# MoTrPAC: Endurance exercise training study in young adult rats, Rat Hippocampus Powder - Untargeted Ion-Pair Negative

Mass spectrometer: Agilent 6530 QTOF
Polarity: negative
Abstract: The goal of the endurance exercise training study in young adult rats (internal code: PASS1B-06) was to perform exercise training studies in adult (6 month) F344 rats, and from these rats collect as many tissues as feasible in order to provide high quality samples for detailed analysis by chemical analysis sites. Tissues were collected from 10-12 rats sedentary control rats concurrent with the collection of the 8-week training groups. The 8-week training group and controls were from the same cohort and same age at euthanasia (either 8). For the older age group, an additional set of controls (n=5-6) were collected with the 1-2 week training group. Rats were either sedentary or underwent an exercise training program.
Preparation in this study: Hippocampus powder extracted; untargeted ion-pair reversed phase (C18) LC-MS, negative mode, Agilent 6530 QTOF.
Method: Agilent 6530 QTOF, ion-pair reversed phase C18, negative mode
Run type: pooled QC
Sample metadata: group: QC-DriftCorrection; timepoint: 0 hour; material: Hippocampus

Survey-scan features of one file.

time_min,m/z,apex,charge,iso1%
9.16,117.020,4.1e3,-,-
9.16,507.083,2.2e3,-,-
9.18,279.010,3.4e3,-,-
9.18,397.037,2.6e3,1,18
9.20,257.028,1.8e3,-,-
9.21,629.135,2.5e3,1,35
9.21,564.063,1.6e3,-,-
9.23,844.161,5.5e3,1,46
9.23,1055.197,4.5e3,1,43
9.23,1033.215,4.1e3,1,43
9.23,866.140,3.4e3,-,-
9.23,443.046,2.8e3,-,-
9.23,1051.946,2.6e3,1,30
9.23,1054.171,2.6e3,-,-
9.23,350.037,1.7e3,-,-
9.23,860.132,1.2e3,-,-
9.23,958.139,1.2e3,-,-
9.25,865.117,5.4e3,-,-
9.25,557.092,4.5e3,-,-
9.25,645.334,4.4e3,1,35
9.25,887.099,3.8e3,-,-
9.25,676.064,3.7e3,-,-
9.25,1076.153,3.6e3,-,-
9.25,1077.176,3.5e3,1,42
9.25,768.127,3.3e3,-,-
9.25,909.080,2.6e3,-,-
9.25,1120.119,2.5e3,1,37
9.25,1098.136,2.4e3,-,-
9.25,648.307,2.4e3,1,35
9.25,210.029,2.2e3,-,-
9.25,501.031,2.1e3,-,-
9.25,78.960,1.6e3,-,-
9.25,1001.144,1.6e3,-,-
9.25,289.995,1.5e3,-,-
9.25,1099.156,1.4e3,-,-
9.25,528.023,1.3e3,-,-
9.25,761.041,1.2e3,-,-
9.26,1035.213,4.6e3,1,32
9.26,236.024,4.3e3,-,-
9.26,59.015,2.2e3,-,-
9.26,790.109,1.9e3,-,-
9.26,888.123,1.4e3,-,-
9.28,1079.176,4.9e3,1,34
9.28,868.140,4.9e3,-,-
9.28,1101.157,2.1e3,-,-
9.28,130.945,1.3e3,-,-
9.30,815.106,5.8e3,-,-
9.30,859.071,3.3e3,-,-
9.30,717.125,2.8e3,-,-
9.30,322.045,2.6e3,-,-
9.30,960.203,1.5e3,-,-
9.33,689.048,5.6e3,-,-
9.33,798.066,4.2e3,1,32
9.33,672.008,4.0e3,-,-
9.33,820.046,2.3e3,-,-
9.33,1197.050,2.3e3,-,-
9.33,669.036,2.2e3,-,-
9.33,685.004,1.6e3,-,-
9.33,951.130,1.2e3,-,-
9.35,133.014,4.8e3,-,-
9.35,603.005,2.0e3,-,-
9.35,1169.058,1.6e3,-,-
9.35,934.095,1.6e3,-,-
9.35,912.112,1.6e3,-,-
9.35,839.091,1.5e3,1,47
9.35,1191.033,1.5e3,-,-
9.35,663.016,1.4e3,-,-
9.36,1177.198,2.3e3,1,49
9.38,981.088,3.8e3,-,-
9.38,823.083,1.9e3,-,-
9.38,800.032,1.9e3,1,33
9.38,664.974,1.8e3,-,-
9.40,778.046,2.2e3,1,52
9.41,819.074,4.3e3,1,29
9.41,643.116,3.6e3,1,30
9.41,644.028,1.3e3,-,-
9.43,994.115,2.4e3,1,39
9.43,975.112,1.8e3,-,-
9.43,1016.095,1.8e3,1,51
9.43,726.034,1.5e3,-,-
9.43,890.135,1.2e3,1,48
9.45,1022.114,5.3e3,1,39
9.45,742.115,2.4e3,1,31
9.45,953.133,2.3e3,1,48
9.45,841.058,2.2e3,1,28
9.45,732.066,1.7e3,1,34
9.45,662.099,1.3e3,-,-
9.46,521.106,4.2e3,1,25
9.46,1038.085,2.4e3,1,23
9.46,931.159,2.3e3,1,54
9.48,302.100,5.7e3,1,18
9.48,477.148,1.8e3,-,-
9.48,284.090,1.7e3,-,-
9.50,1095.043,3.5e3,1,28
9.50,580.057,3.0e3,-,-
9.50,499.129,2.8e3,-,-
9.50,740.117,1.9e3,-,-
9.50,782.142,1.9e3,-,-
9.50,546.107,1.7e3,-,-
9.50,976.116,1.3e3,1,43
9.51,543.087,3.0e3,-,-
9.51,718.142,1.9e3,-,-
9.51,759.114,1.9e3,1,32
9.51,937.148,1.9e3,1,23
9.51,507.140,1.5e3,-,-
9.51,1044.094,1.4e3,1,58
9.51,505.061,1.4e3,-,-
9.51,405.009,1.3e3,-,-
9.53,1004.117,4.8e3,1,24
9.53,415.035,4.2e3,1,15
9.53,1000.110,4.0e3,1,35
9.53,1028.106,3.7e3,1,38
9.53,130.051,2.9e3,-,-
9.53,612.065,2.2e3,1,23
9.53,394.055,2.0e3,-,-
9.53,688.060,1.7e3,1,54
9.53,907.074,1.5e3,1,41
9.53,1026.098,1.4e3,-,-
9.53,710.041,1.3e3,-,-
9.53,935.138,1.3e3,1,43
9.55,387.044,4.0e3,1,24
9.55,88.041,1.9e3,-,-
9.55,491.029,1.7e3,-,-
9.55,1177.154,1.6e3,-,-
9.55,481.049,1.2e3,-,-
9.56,456.049,5.2e3,-,-
9.56,653.079,2.3e3,-,-
9.56,409.023,1.9e3,-,-
9.56,385.086,1.4e3,-,-
9.56,708.104,1.4e3,-,-
9.58,649.365,4.4e3,1,34
9.58,675.059,2.3e3,-,-
9.58,633.127,2.1e3,1,34
9.58,610.058,1.8e3,-,-
9.58,673.052,1.8e3,-,-
9.58,478.031,1.7e3,-,-
9.58,415.097,1.3e3,-,-
9.58,618.084,1.2e3,-,-
9.58,450.032,1.2e3,-,-
9.60,342.043,1.3e3,-,-
9.60,397.087,1.2e3,-,-
9.61,777.076,4.9e3,1,34
9.61,497.102,3.0e3,1,34
9.61,392.113,2.8e3,-,-
9.61,1147.147,1.7e3,-,-
9.61,1169.129,1.7e3,-,-
9.61,974.107,1.3e3,-,-
9.61,799.057,1.2e3,-,-
9.61,659.112,1.2e3,-,-
9.61,200.056,1.2e3,-,-
9.61,259.018,1.2e3,-,-
9.63,755.095,5.4e3,1,23
9.63,736.362,3.4e3,1,37
9.63,1177.072,2.0e3,-,-
9.63,927.111,1.4e3,1,68
9.63,678.021,1.2e3,-,-
9.63,402.011,1.2e3,-,-
9.65,733.386,5.6e3,1,42
9.65,687.051,4.4e3,-,-
9.65,810.051,4.2e3,1,43
9.65,665.023,4.2e3,-,-
9.65,1183.080,3.2e3,1,45
9.65,856.071,2.8e3,-,-
9.65,1084.089,2.4e3,1,41
9.65,662.049,1.8e3,-,-
9.65,905.128,1.8e3,1,78
9.65,878.055,1.7e3,-,-
9.65,1106.073,1.7e3,1,47
9.65,1155.088,1.4e3,1,43
9.65,857.087,1.4e3,-,-
9.65,404.150,1.2e3,-,-
9.66,207.015,4.2e3,-,-
9.66,834.088,3.9e3,-,-
9.66,138.971,2.4e3,-,-
9.66,832.033,2.1e3,-,-
9.66,682.127,1.7e3,1,42
9.66,275.017,1.5e3,-,-
9.66,939.106,1.2e3,-,-
9.68,1045.051,4.8e3,1,30
9.68,1108.093,2.4e3,-,-
9.68,718.041,2.3e3,-,-
9.68,968.044,2.0e3,-,-
9.68,801.077,1.3e3,-,-
9.68,639.045,1.3e3,-,-
9.70,135.030,3.6e3,-,-
9.70,463.999,3.6e3,-,-
9.70,672.021,2.6e3,1,33
9.70,984.044,2.6e3,-,-
9.70,1130.073,2.1e3,1,38
9.70,1067.038,1.6e3,-,-
9.70,740.022,1.5e3,-,-
9.70,694.002,1.3e3,-,-
9.71,962.067,3.7e3,1,33
9.71,868.002,3.7e3,-,-
9.71,929.009,3.4e3,1,20
9.71,146.966,3.0e3,-,-
9.71,526.996,3.0e3,-,-
9.71,678.096,2.3e3,-,-
9.71,357.075,2.3e3,-,-
9.71,548.975,1.7e3,-,-
